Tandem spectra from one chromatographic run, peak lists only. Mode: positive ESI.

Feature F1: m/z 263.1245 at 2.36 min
261.1100: 2%
243.0963: 2%
222.0841: 2%
218.1011: 1%
201.0837: 1%
200.1085: 1%
185.0848: 1%
175.0986: 1%
175.0419: 1%
171.0703: 3%
136.0505: 2%
129.0761: 4%
121.0574: 10%
120.0539: 100%
117.0465: 2%
116.0432: 27%
110.0439: 4%
103.0253: 11%
100.0476: 1%
93.0405: 3%
91.0236: 2%
86.0657: 4%
84.0488: 5%
70.0316: 7%

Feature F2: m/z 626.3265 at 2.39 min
626.3269: 100%
624.3910: 11%
623.3878: 27%
623.0316: 24%
593.2884: 9%
592.2838: 31%
425.2449: 10%
400.1877: 14%
398.2337: 8%
383.1606: 7%
376.1545: 9%
366.1433: 14%
355.1870: 8%
348.1563: 9%
329.1470: 8%
326.1708: 16%
298.2008: 14%
298.1640: 15%
227.1227: 28%
213.0803: 38%
200.1270: 11%
199.1255: 74%
171.1272: 12%
156.0538: 34%
139.0368: 11%
129.0762: 9%
110.0431: 13%
86.0647: 8%

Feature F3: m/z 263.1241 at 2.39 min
261.1088: 4%
243.0977: 2%
219.0983: 2%
218.1008: 3%
201.0823: 1%
187.0662: 1%
185.0849: 1%
175.0402: 2%
173.0500: 2%
171.0709: 2%
136.0509: 2%
130.0394: 1%
129.0766: 4%
121.0571: 9%
120.0538: 100%
119.0201: 1%
117.0465: 2%
116.0433: 27%
110.0428: 5%
104.0287: 1%
103.0249: 12%
101.0304: 1%
100.0461: 2%
93.0395: 2%
91.0241: 2%
86.0653: 5%
84.0498: 5%
70.0316: 8%

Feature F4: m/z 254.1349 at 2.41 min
254.1339: 3%
208.1257: 2%
208.0938: 2%
196.0924: 2%
195.1131: 8%
194.1094: 81%
182.0280: 1%
177.0994: 3%
176.0972: 25%
175.0987: 1%
146.0940: 3%
141.0412: 1%
134.0358: 1%
129.0774: 1%
126.0396: 8%
123.0294: 1%
120.0537: 9%
110.0419: 3%
110.0142: 6%
109.0115: 100%
108.0271: 6%
103.0256: 2%
86.0650: 16%
84.0489: 2%
82.0153: 4%
81.0129: 90%
70.0325: 1%
69.0363: 2%

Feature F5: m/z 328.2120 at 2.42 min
271.1521: 8%
235.1017: 9%
230.1391: 8%
229.1376: 58%
215.1212: 61%
198.0686: 13%
197.1097: 11%
185.1446: 20%
183.1285: 15%
175.0989: 8%
169.1118: 42%
156.0538: 11%
154.0996: 26%
137.0529: 11%
136.0508: 100%
129.0764: 47%
128.0561: 22%
120.0538: 40%
119.0212: 23%
116.0431: 10%
112.0572: 8%
110.0432: 30%
98.0307: 9%
91.0238: 17%
86.0650: 75%
84.0494: 22%
72.0473: 28%
70.0315: 52%

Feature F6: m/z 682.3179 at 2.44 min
682.3174: 100%
680.3688: 10%
654.3219: 8%
595.3044: 15%
594.3000: 41%
566.3029: 16%
485.3049: 21%
482.2460: 10%
457.1826: 11%
456.1803: 55%
398.2315: 8%
385.1403: 17%
369.1622: 9%
368.1608: 41%
355.1884: 10%
328.1153: 12%
298.1640: 23%
297.1168: 11%
275.1571: 14%
230.1226: 9%
227.1228: 32%
211.1255: 12%
201.1044: 10%
200.1281: 10%
199.1256: 56%
183.1291: 11%
129.0758: 23%
86.0655: 10%

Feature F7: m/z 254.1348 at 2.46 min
254.1348: 4%
208.1244: 1%
195.1127: 7%
194.1092: 69%
177.1003: 2%
176.0971: 17%
146.0923: 3%
120.0538: 3%
110.0431: 2%
110.0144: 6%
109.0114: 100%
108.0268: 3%
97.0356: 1%
86.0652: 11%
84.0495: 1%
82.0157: 2%
81.0128: 86%

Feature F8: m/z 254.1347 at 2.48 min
211.0928: 5%
209.0927: 3%
208.0927: 3%
206.0970: 3%
195.1113: 8%
194.1093: 56%
188.0870: 5%
181.0553: 3%
176.0968: 13%
168.0574: 3%
165.0803: 3%
160.0899: 3%
152.0468: 7%
146.0935: 2%
137.0834: 3%
134.0341: 6%
129.0745: 3%
120.0533: 9%
110.0438: 6%
110.0151: 7%
109.0115: 100%
108.0273: 5%
91.0247: 3%
86.0652: 19%
84.0497: 4%
82.0171: 3%
81.0129: 90%
70.0322: 2%

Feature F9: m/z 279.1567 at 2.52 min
166.0650: 2%
132.0761: 1%
121.0572: 8%
120.0539: 100%
110.0431: 1%
103.0251: 10%
93.0395: 2%
86.0652: 12%

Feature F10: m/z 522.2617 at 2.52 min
468.2298: 40%
450.2184: 24%
440.2156: 22%
439.2226: 23%
438.2177: 89%
345.1704: 22%
339.1453: 34%
319.1174: 21%
310.1646: 17%
309.1325: 26%
307.1172: 40%
297.1477: 22%
279.1205: 99%
263.1608: 26%
230.1219: 45%
225.1066: 19%
216.1058: 100%
213.1051: 22%
201.1039: 19%
198.0933: 36%
182.0972: 19%
180.0812: 29%
164.0858: 18%
150.0679: 45%
136.0507: 23%
129.0757: 20%
120.0536: 37%
86.0652: 26%

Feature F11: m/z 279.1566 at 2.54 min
250.1405: 1%
236.1013: 2%
220.1166: 2%
197.0839: 2%
176.1225: 5%
175.0973: 2%
170.0383: 1%
166.0637: 13%
158.0694: 2%
149.0368: 2%
143.0944: 1%
132.0561: 2%
131.0243: 2%
129.0771: 4%
121.0573: 8%
120.0540: 94%
116.0435: 1%
112.0572: 2%
110.0429: 4%
107.0198: 2%
103.0249: 9%
93.0401: 2%
91.0232: 1%
87.0676: 5%
86.0652: 100%
84.0489: 3%
70.0317: 2%
69.0358: 7%

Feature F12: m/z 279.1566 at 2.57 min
262.1269: 1%
261.1058: 1%
176.1235: 1%
175.0973: 1%
172.0909: 1%
167.0671: 1%
166.0638: 13%
149.0352: 2%
146.0347: 1%
131.0232: 2%
129.0762: 4%
121.0575: 4%
120.0539: 59%
110.0423: 2%
107.0204: 2%
103.0257: 2%
87.0686: 5%
86.0650: 100%
84.0499: 3%
70.0324: 1%
69.0361: 8%

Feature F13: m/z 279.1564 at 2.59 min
250.1366: 1%
167.0679: 1%
166.0639: 12%
149.0367: 1%
146.0366: 1%
131.0235: 2%
129.0770: 1%
121.0570: 5%
120.0538: 50%
110.0434: 1%
107.0208: 1%
103.0257: 3%
87.0681: 4%
86.0651: 100%
84.0491: 1%
70.0322: 1%
69.0359: 9%

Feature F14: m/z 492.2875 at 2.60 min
438.2526: 23%
420.2408: 10%
409.2451: 12%
408.2426: 43%
315.1805: 12%
309.1694: 12%
297.1687: 42%
281.1367: 11%
279.1565: 33%
279.1205: 15%
277.1408: 33%
263.1599: 13%
251.1240: 16%
250.1479: 15%
249.1442: 92%
234.1172: 17%
230.1221: 12%
217.1094: 13%
216.1053: 100%
198.0935: 54%
182.0970: 14%
180.0814: 23%
171.1275: 12%
150.0676: 31%
136.0508: 12%
129.0764: 11%
120.0535: 11%
86.0652: 19%

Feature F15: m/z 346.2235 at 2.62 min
245.1699: 2%
244.0403: 1%
215.1206: 3%
188.1269: 8%
187.1238: 100%
169.1117: 4%
152.0832: 1%
143.0943: 8%
142.0982: 21%
132.0764: 1%
129.0760: 2%
126.1016: 3%
126.0652: 2%
124.0855: 3%
120.0540: 2%
110.0429: 2%
101.0417: 12%
87.0682: 1%
86.0652: 25%
84.0488: 1%
84.0133: 2%
74.0271: 6%
70.0310: 1%

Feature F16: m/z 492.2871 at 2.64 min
438.2515: 15%
410.2227: 22%
408.2424: 40%
299.1474: 20%
297.1683: 33%
281.1354: 31%
279.1571: 36%
279.1204: 44%
277.1411: 33%
251.1237: 50%
249.1442: 100%
234.1171: 19%
216.1055: 87%
215.1207: 16%
204.0687: 17%
201.1049: 16%
198.0930: 46%
187.1235: 21%
185.1444: 18%
180.0816: 22%
173.1070: 19%
150.0677: 36%
136.0507: 17%
129.0760: 24%
120.0537: 37%
110.0430: 18%
86.0650: 43%
70.0311: 17%

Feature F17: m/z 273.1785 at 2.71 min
273.1771: 5%
271.1305: 5%
257.1140: 5%
230.1466: 3%
215.1279: 10%
214.1262: 85%
211.1025: 7%
197.0876: 8%
187.1022: 6%
172.0911: 24%
170.0726: 4%
169.0538: 6%
156.0521: 4%
155.1032: 7%
154.0996: 100%
130.0396: 13%
129.0766: 22%
128.0557: 33%
125.0699: 22%
120.0543: 8%
112.0494: 7%
111.0263: 4%
110.0424: 5%
98.0304: 42%
86.0656: 20%
86.0290: 15%
84.0492: 24%
69.0363: 3%

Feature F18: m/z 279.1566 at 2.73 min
264.1104: 2%
263.1270: 2%
245.1158: 1%
235.0949: 3%
232.0885: 2%
201.0836: 2%
175.0965: 2%
169.0571: 2%
166.0642: 7%
159.0676: 2%
156.0569: 2%
144.0419: 4%
131.0229: 2%
130.0383: 2%
130.0233: 2%
129.0773: 4%
129.0429: 2%
127.0080: 2%
121.0565: 6%
120.0537: 100%
110.0439: 4%
105.0048: 3%
103.0249: 7%
91.0232: 4%
86.0653: 29%
84.0489: 4%
84.0125: 2%
70.0311: 4%

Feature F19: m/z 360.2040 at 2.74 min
282.1104: 5%
247.1127: 8%
229.1018: 10%
215.1212: 18%
212.0731: 6%
204.0578: 6%
203.1023: 12%
202.1062: 10%
201.1042: 100%
187.0857: 5%
184.0764: 7%
183.0920: 21%
171.1273: 5%
166.0656: 8%
158.0763: 14%
156.0791: 28%
155.0950: 9%
143.0936: 13%
141.0780: 24%
132.0766: 19%
129.0765: 10%
120.0538: 27%
110.0427: 11%
104.0242: 7%
88.0086: 6%
86.0652: 69%
72.0472: 10%
70.0318: 9%

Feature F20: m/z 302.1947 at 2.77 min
283.1321: 7%
255.1386: 6%
253.1492: 5%
248.1123: 11%
227.1006: 14%
214.0681: 5%
188.0868: 24%
184.1119: 5%
175.0987: 5%
170.0759: 6%
170.0378: 6%
159.0690: 6%
146.0935: 16%
146.0365: 5%
144.0576: 11%
143.0935: 91%
138.1028: 5%
132.0732: 5%
130.0395: 13%
129.0767: 11%
128.0560: 5%
126.0289: 10%
121.0378: 8%
120.0535: 18%
110.0421: 5%
86.0650: 100%
84.0501: 10%
70.0313: 6%

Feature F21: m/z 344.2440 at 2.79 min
327.1246: 3%
241.0820: 5%
233.1332: 17%
231.1528: 8%
230.1408: 10%
229.1379: 77%
215.1215: 10%
213.1418: 4%
199.1612: 12%
197.1099: 6%
187.1237: 24%
186.1470: 3%
185.1446: 29%
183.1295: 12%
169.1116: 6%
152.0838: 8%
142.0985: 15%
132.0766: 16%
129.0761: 5%
125.0809: 4%
120.0536: 6%
110.0429: 8%
87.0692: 4%
86.0651: 100%
84.0496: 4%
74.0270: 9%
72.0476: 9%
70.0314: 24%

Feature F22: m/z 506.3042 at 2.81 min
452.2708: 26%
424.2388: 19%
423.2619: 11%
422.2592: 51%
339.1811: 11%
329.1969: 14%
311.1854: 37%
309.1698: 14%
293.1735: 31%
291.1578: 31%
275.1626: 12%
265.1409: 17%
264.1642: 18%
263.1611: 95%
248.1337: 22%
231.1255: 12%
230.1223: 100%
216.1054: 36%
212.1101: 28%
198.0935: 35%
196.1133: 15%
194.0984: 21%
185.1443: 13%
180.0805: 11%
164.0853: 32%
150.0680: 17%
120.0538: 12%
86.0652: 17%

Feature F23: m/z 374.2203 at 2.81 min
263.1237: 5%
259.1623: 4%
244.1223: 8%
243.1185: 57%
233.1484: 7%
225.1054: 5%
216.1238: 6%
215.1214: 56%
199.1612: 3%
198.1127: 4%
197.1089: 47%
170.0968: 4%
157.1107: 8%
154.0997: 5%
152.0835: 3%
143.0936: 13%
132.0763: 38%
129.0765: 7%
128.0564: 6%
120.0538: 32%
116.0434: 16%
110.0436: 5%
102.0255: 22%
87.0689: 4%
86.0652: 100%
84.0497: 4%
84.0128: 11%
70.0319: 4%

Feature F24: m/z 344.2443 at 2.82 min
327.1235: 2%
300.1582: 2%
286.1509: 2%
245.1703: 4%
241.0818: 3%
232.1564: 2%
231.1539: 15%
230.1425: 2%
229.1383: 15%
213.1418: 9%
199.1605: 2%
187.1243: 3%
186.1475: 7%
185.1445: 74%
183.1283: 6%
169.0646: 3%
154.1001: 2%
132.0764: 9%
129.0761: 2%
128.0560: 2%
120.0543: 3%
116.0426: 2%
110.0434: 4%
87.0687: 6%
86.0652: 100%
72.0472: 20%
70.0313: 9%
69.0358: 2%

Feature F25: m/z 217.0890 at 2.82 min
199.0693: 4%
187.0726: 5%
185.0898: 4%
173.0609: 28%
171.0701: 22%
170.0382: 5%
169.0622: 17%
168.0562: 15%
167.0522: 4%
158.0620: 15%
157.0556: 7%
156.0502: 7%
155.0470: 100%
142.0489: 9%
137.0354: 6%
129.0315: 4%
127.0488: 17%
118.0379: 9%
118.0160: 7%
113.0321: 21%
112.0191: 6%
111.0158: 51%
108.0275: 9%
106.0358: 5%
101.0307: 17%
99.0135: 10%
91.0244: 4%
83.0171: 29%

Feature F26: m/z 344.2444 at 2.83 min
327.1226: 4%
300.1576: 1%
286.1520: 1%
245.1705: 6%
241.0813: 5%
232.1553: 1%
231.1540: 12%
229.1380: 4%
213.1419: 8%
199.1606: 4%
186.1481: 5%
185.1445: 60%
183.1289: 3%
175.0960: 2%
169.0649: 2%
157.1470: 1%
132.0767: 8%
129.0771: 3%
128.0558: 1%
120.0537: 3%
116.0425: 2%
110.0430: 2%
87.0681: 5%
86.0651: 100%
84.0489: 1%
72.0475: 22%
70.0316: 5%
69.0362: 2%

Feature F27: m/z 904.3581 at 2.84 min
904.3583: 97%
888.3469: 7%
887.3487: 21%
886.3472: 41%
871.3311: 5%
869.3326: 5%
868.3392: 6%
856.3901: 6%
791.2721: 8%
725.3146: 5%
718.2756: 6%
646.2299: 6%
629.2195: 5%
628.2190: 11%
475.1607: 8%
467.1851: 5%
450.1571: 7%
445.2034: 8%
374.1485: 13%
335.1258: 7%
283.1268: 6%
274.0501: 5%
260.1179: 14%
259.1146: 100%
244.0914: 6%
241.1026: 14%
226.1031: 5%
86.0287: 6%

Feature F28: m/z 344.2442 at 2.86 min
300.1592: 9%
298.1313: 4%
245.1699: 10%
231.1533: 8%
229.1366: 4%
213.1417: 6%
199.1615: 12%
188.0500: 4%
187.1231: 4%
186.1480: 5%
185.1442: 54%
183.0918: 5%
175.0974: 3%
173.1063: 13%
147.0891: 5%
132.0766: 9%
130.0611: 5%
129.0761: 9%
128.0538: 5%
120.0546: 7%
116.0453: 3%
112.0592: 3%
110.0434: 8%
87.0683: 9%
86.0650: 100%
84.0496: 4%
72.0474: 34%
70.0308: 4%

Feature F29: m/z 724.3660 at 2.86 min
724.3647: 96%
596.3053: 8%
595.3019: 37%
594.2990: 100%
576.2883: 10%
567.3054: 7%
566.3032: 18%
499.2299: 6%
498.2271: 25%
483.2491: 5%
482.2457: 19%
427.1874: 9%
426.2283: 9%
398.2341: 7%
370.1660: 5%
369.1612: 12%
368.1591: 68%
355.1884: 9%
340.1638: 6%
298.1645: 11%
297.1183: 16%
227.1214: 25%
215.1218: 6%
213.1408: 6%
200.1271: 5%
199.1250: 37%
141.0529: 6%
86.0651: 10%

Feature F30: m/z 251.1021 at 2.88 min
251.1023: 100%
249.1517: 2%
233.1478: 1%
231.1318: 2%
190.1389: 1%
174.0527: 5%
173.0495: 44%
160.0392: 1%
157.0534: 2%
146.0365: 3%
145.0352: 1%
144.0309: 5%
135.0663: 1%
135.0381: 4%
134.0345: 44%
133.0269: 6%
132.0189: 1%
120.0536: 2%
120.0218: 1%
119.0219: 9%
117.0298: 1%
116.0211: 4%
108.0243: 1%
107.0209: 8%
106.0365: 8%
92.0269: 1%
91.0236: 24%
79.0212: 1%

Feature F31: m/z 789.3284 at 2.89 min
789.3281: 100%
771.3177: 3%
645.2533: 4%
644.2510: 10%
618.2528: 3%
617.2534: 10%
616.2549: 23%
605.2396: 4%
599.2310: 3%
573.2125: 5%
549.2177: 3%
548.2164: 8%
545.2158: 4%
472.1617: 4%
445.1685: 4%
444.1652: 13%
433.1500: 4%
416.1381: 4%
415.1374: 14%
364.1242: 7%
331.1377: 4%
330.1349: 19%
288.0884: 3%
224.0860: 4%
202.0999: 5%
191.0438: 3%
185.0721: 7%
157.0740: 3%

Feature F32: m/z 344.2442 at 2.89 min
342.1396: 7%
308.1145: 1%
298.1324: 2%
253.1743: 1%
240.0856: 1%
232.1562: 2%
231.1531: 14%
229.1357: 1%
214.1439: 1%
213.1414: 10%
199.1050: 2%
188.0517: 3%
186.1483: 9%
185.1446: 100%
185.0755: 1%
183.0925: 3%
157.1473: 2%
146.0923: 2%
132.0764: 9%
129.0759: 5%
120.0538: 6%
114.0275: 1%
110.0414: 2%
87.0686: 6%
86.0652: 98%
84.0483: 2%
72.0475: 34%
70.0306: 2%

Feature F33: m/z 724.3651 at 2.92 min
724.3663: 100%
722.3733: 25%
721.3749: 19%
595.3020: 41%
594.2989: 93%
566.3018: 20%
498.2282: 21%
482.2470: 23%
451.2249: 25%
398.2341: 16%
369.1652: 15%
368.1601: 73%
355.1895: 14%
298.1650: 19%
297.1198: 16%
279.1215: 21%
263.1247: 17%
251.1330: 16%
229.1378: 21%
227.1226: 34%
211.1260: 16%
199.1250: 56%
185.1452: 16%
183.1288: 17%
129.0765: 16%
120.0546: 15%
110.0428: 24%
86.0652: 28%

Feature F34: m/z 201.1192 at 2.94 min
201.1196: 61%
171.0708: 3%
159.0653: 10%
158.0609: 100%
157.0529: 8%
145.0520: 5%
130.0391: 2%
119.0409: 2%
118.0378: 24%
117.0301: 3%
91.0236: 5%

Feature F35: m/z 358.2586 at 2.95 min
343.1549: 2%
300.1859: 3%
299.1845: 15%
259.1611: 9%
245.1718: 9%
243.1326: 2%
227.1584: 3%
224.1216: 5%
200.1656: 4%
200.1099: 4%
199.1611: 43%
196.1251: 5%
186.1066: 5%
155.1028: 2%
154.0993: 24%
140.0819: 4%
132.0764: 3%
129.0755: 2%
128.0556: 38%
120.0537: 2%
118.0592: 3%
111.0270: 3%
98.0306: 4%
87.0681: 6%
86.0651: 100%
86.0292: 5%
72.0473: 2%
69.0363: 3%

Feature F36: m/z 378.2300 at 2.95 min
279.1568: 4%
263.1252: 6%
240.0866: 3%
233.1334: 5%
230.1413: 4%
229.1376: 48%
221.1117: 7%
219.1315: 5%
217.1178: 14%
188.0506: 3%
187.1241: 4%
185.1440: 20%
183.1297: 5%
176.0857: 11%
172.0942: 6%
169.1112: 4%
166.0645: 7%
159.0683: 5%
136.0510: 5%
132.0768: 6%
129.0762: 4%
128.0564: 6%
121.0573: 6%
120.0538: 100%
110.0431: 5%
86.0651: 37%
72.0470: 7%
70.0313: 11%

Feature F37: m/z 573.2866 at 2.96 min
486.2210: 23%
343.1156: 24%
334.1299: 17%
328.1343: 14%
327.1236: 35%
277.1060: 33%
276.1205: 37%
274.0903: 25%
264.1099: 15%
263.1249: 31%
256.0779: 18%
230.1202: 21%
229.1380: 15%
219.0953: 52%
215.1209: 15%
205.0784: 15%
201.1048: 19%
197.1089: 14%
192.1011: 14%
191.0982: 77%
187.0511: 48%
185.1443: 15%
173.1069: 15%
166.0642: 46%
159.0540: 31%
129.0762: 18%
120.0538: 100%
86.0649: 43%

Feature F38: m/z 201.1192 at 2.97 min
201.1198: 51%
185.0890: 1%
172.0751: 2%
171.0724: 5%
159.0653: 13%
158.0608: 100%
157.0525: 10%
156.0579: 4%
155.0374: 2%
154.0423: 2%
145.0524: 5%
130.0377: 2%
119.0413: 1%
118.0378: 28%
117.0303: 3%
91.0228: 5%

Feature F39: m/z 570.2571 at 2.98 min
405.1690: 16%
334.1288: 14%
327.1249: 21%
277.1060: 41%
276.1216: 49%
243.1194: 15%
242.1320: 17%
231.0952: 17%
219.0955: 60%
215.1213: 23%
213.1421: 17%
213.1047: 21%
205.0782: 20%
201.1059: 12%
200.0859: 13%
192.0995: 13%
191.0980: 95%
187.0508: 46%
184.0525: 14%
166.0648: 50%
159.0538: 37%
156.0555: 14%
129.0765: 31%
121.0562: 13%
120.0536: 100%
102.0258: 11%
86.0654: 44%
70.0311: 13%

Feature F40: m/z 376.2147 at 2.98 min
300.1105: 5%
279.1564: 8%
264.1288: 5%
263.1243: 45%
245.1147: 3%
240.0855: 7%
230.1426: 5%
229.1377: 39%
219.1317: 11%
217.1171: 20%
211.1266: 4%
185.1445: 4%
183.1299: 9%
172.0939: 9%
172.0543: 4%
169.1117: 20%
166.0627: 5%
159.0693: 4%
132.0773: 3%
129.0760: 3%
128.0559: 7%
124.0859: 3%
121.0571: 6%
120.0539: 100%
104.0244: 8%
86.0648: 21%
72.0474: 6%
70.0316: 23%

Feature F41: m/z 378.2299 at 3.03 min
332.1172: 8%
292.0827: 15%
264.0883: 27%
246.0756: 43%
230.1409: 11%
229.1373: 66%
219.0649: 11%
217.1171: 10%
211.1257: 8%
204.1195: 14%
204.0840: 7%
199.1244: 7%
185.1438: 25%
185.0777: 9%
183.1293: 13%
170.0382: 15%
159.0686: 18%
147.0890: 13%
132.0558: 11%
130.0603: 19%
129.0761: 15%
128.0528: 6%
121.0564: 9%
120.0537: 100%
86.0648: 67%
84.0501: 13%
72.0476: 19%
70.0313: 23%

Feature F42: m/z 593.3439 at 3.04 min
593.3389: 68%
591.3145: 44%
590.3090: 25%
543.2755: 25%
348.1791: 26%
293.1385: 26%
263.1257: 55%
230.1234: 26%
229.1365: 31%
229.1004: 37%
227.1583: 47%
227.0858: 43%
215.1223: 28%
213.1397: 24%
213.1069: 39%
201.1043: 35%
199.1619: 25%
197.1086: 25%
187.1246: 31%
187.0882: 26%
185.0727: 33%
184.0550: 31%
173.1068: 24%
136.0508: 30%
129.0764: 42%
120.0546: 52%
110.0434: 55%
86.0654: 100%

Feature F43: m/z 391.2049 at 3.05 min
369.7111: 1%
369.2090: 4%
312.1074: 1%
247.1090: 1%
230.0794: 1%
201.0503: 2%
188.0817: 1%
187.0753: 3%
186.0839: 14%
185.0777: 53%
184.0529: 100%
183.0387: 1%
171.0009: 1%
166.0403: 1%
159.0686: 2%
129.0284: 1%
128.0560: 1%
128.0090: 1%
127.0063: 17%
125.9986: 3%
124.9738: 7%
104.0783: 16%
86.0651: 7%

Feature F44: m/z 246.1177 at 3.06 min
200.1060: 4%
186.0896: 4%
186.0711: 5%
184.0537: 5%
174.0709: 4%
170.0396: 4%
168.0801: 25%
156.0571: 3%
151.0979: 4%
146.0941: 13%
144.0441: 2%
141.0443: 2%
133.0777: 3%
133.0407: 2%
129.0430: 2%
126.0295: 7%
115.0125: 4%
103.0266: 3%
100.9941: 60%
100.0100: 47%
93.0415: 2%
91.0242: 2%
87.0688: 5%
87.0499: 3%
87.0128: 4%
86.0648: 100%
72.9955: 16%
69.0356: 5%

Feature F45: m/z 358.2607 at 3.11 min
356.1764: 6%
312.1935: 6%
245.1689: 6%
243.1544: 23%
236.1303: 11%
202.1002: 7%
199.1618: 24%
197.1086: 32%
187.1228: 13%
186.0879: 6%
185.0778: 13%
184.0554: 9%
175.0957: 6%
159.0671: 11%
146.0930: 7%
144.0539: 6%
143.0921: 6%
136.0504: 6%
132.0752: 13%
130.0383: 6%
129.0762: 9%
129.0374: 11%
127.0102: 14%
120.0547: 12%
114.0289: 7%
86.0654: 100%
84.0129: 6%
70.0311: 8%

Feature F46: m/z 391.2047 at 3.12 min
369.7109: 2%
369.2091: 6%
360.2040: 2%
280.1607: 1%
279.1579: 7%
277.2018: 1%
263.1073: 2%
261.1446: 2%
258.0959: 2%
233.1483: 8%
227.1576: 1%
201.0509: 4%
199.1616: 6%
187.0828: 2%
186.0849: 19%
185.0776: 32%
184.0529: 100%
183.0388: 1%
166.0408: 3%
128.0087: 2%
127.0063: 27%
125.9982: 3%
124.9733: 9%
121.0568: 1%
120.0540: 18%
105.0814: 2%
104.0782: 30%
86.0651: 20%

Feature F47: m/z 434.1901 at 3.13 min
415.1808: 5%
359.1539: 9%
295.1317: 6%
287.1294: 26%
233.0431: 7%
202.1068: 19%
188.0507: 4%
187.0347: 4%
184.0530: 5%
179.0278: 25%
177.0800: 5%
161.9990: 28%
160.0637: 12%
159.0611: 100%
143.9868: 5%
143.0938: 7%
132.0764: 5%
130.0248: 8%
129.0768: 11%
129.0319: 6%
127.0853: 17%
120.0540: 26%
109.0730: 4%
99.0507: 6%
86.0652: 22%
84.0126: 5%
75.9895: 8%
72.0473: 5%

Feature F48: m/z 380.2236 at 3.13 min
359.2305: 3%
358.7296: 15%
358.2279: 31%
349.2220: 6%
319.6851: 3%
290.1463: 12%
249.1220: 2%
237.1356: 7%
236.1332: 61%
233.1052: 2%
187.0754: 5%
186.0830: 17%
185.0778: 100%
184.0547: 3%
162.0879: 3%
161.0757: 7%
160.0655: 10%
159.0617: 16%
144.0777: 3%
130.0235: 2%
129.0765: 2%
128.0888: 3%
127.0853: 5%
127.0061: 18%
125.9985: 7%
122.0006: 7%
120.0540: 4%
86.0647: 4%

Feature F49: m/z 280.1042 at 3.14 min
266.0900: 7%
265.1194: 100%
237.1214: 33%
236.1328: 17%
209.0893: 14%
202.0672: 31%
185.0838: 5%
184.0537: 6%
174.0704: 8%
166.0638: 12%
162.0899: 8%
162.0541: 10%
146.0342: 6%
145.0264: 5%
136.0504: 15%
130.0238: 35%
121.0581: 7%
120.0539: 92%
117.0429: 8%
116.0439: 21%
115.0118: 24%
107.0202: 12%
103.0246: 11%
102.0632: 6%
93.0393: 5%
91.0238: 70%
87.0131: 7%
84.0129: 22%

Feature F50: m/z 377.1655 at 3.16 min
358.2270: 8%
304.1633: 3%
290.1462: 8%
248.1154: 4%
237.1366: 5%
236.1331: 58%
202.1071: 3%
188.0170: 9%
186.0839: 13%
185.0775: 67%
170.0543: 3%
161.0584: 4%
160.0661: 12%
159.0611: 100%
142.0073: 6%
130.0245: 9%
129.0772: 4%
129.0284: 4%
127.0855: 19%
127.0063: 22%
125.9983: 14%
122.0005: 21%
120.0543: 5%
109.0729: 7%
104.9728: 3%
88.9749: 3%
86.0650: 6%
84.0129: 11%

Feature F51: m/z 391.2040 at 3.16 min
369.2089: 6%
368.2005: 3%
340.0844: 2%
279.1583: 5%
258.0920: 2%
236.1335: 2%
233.1490: 6%
230.0794: 2%
227.1584: 6%
201.0500: 6%
200.1638: 4%
199.1612: 32%
186.0849: 14%
185.0772: 19%
184.0527: 100%
183.0370: 3%
166.0650: 3%
166.0403: 5%
154.9863: 3%
132.0760: 2%
129.0282: 6%
127.0064: 23%
124.9733: 7%
120.0536: 12%
109.0725: 2%
104.0783: 36%
87.0684: 2%
86.0650: 42%

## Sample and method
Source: Amanita phalloides
Acquired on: impact HD
Material: mushroom fruiting body tissue
Setting: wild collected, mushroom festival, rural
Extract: methanol
Project: Mount Pisgah Mushrooms 2019 Samples
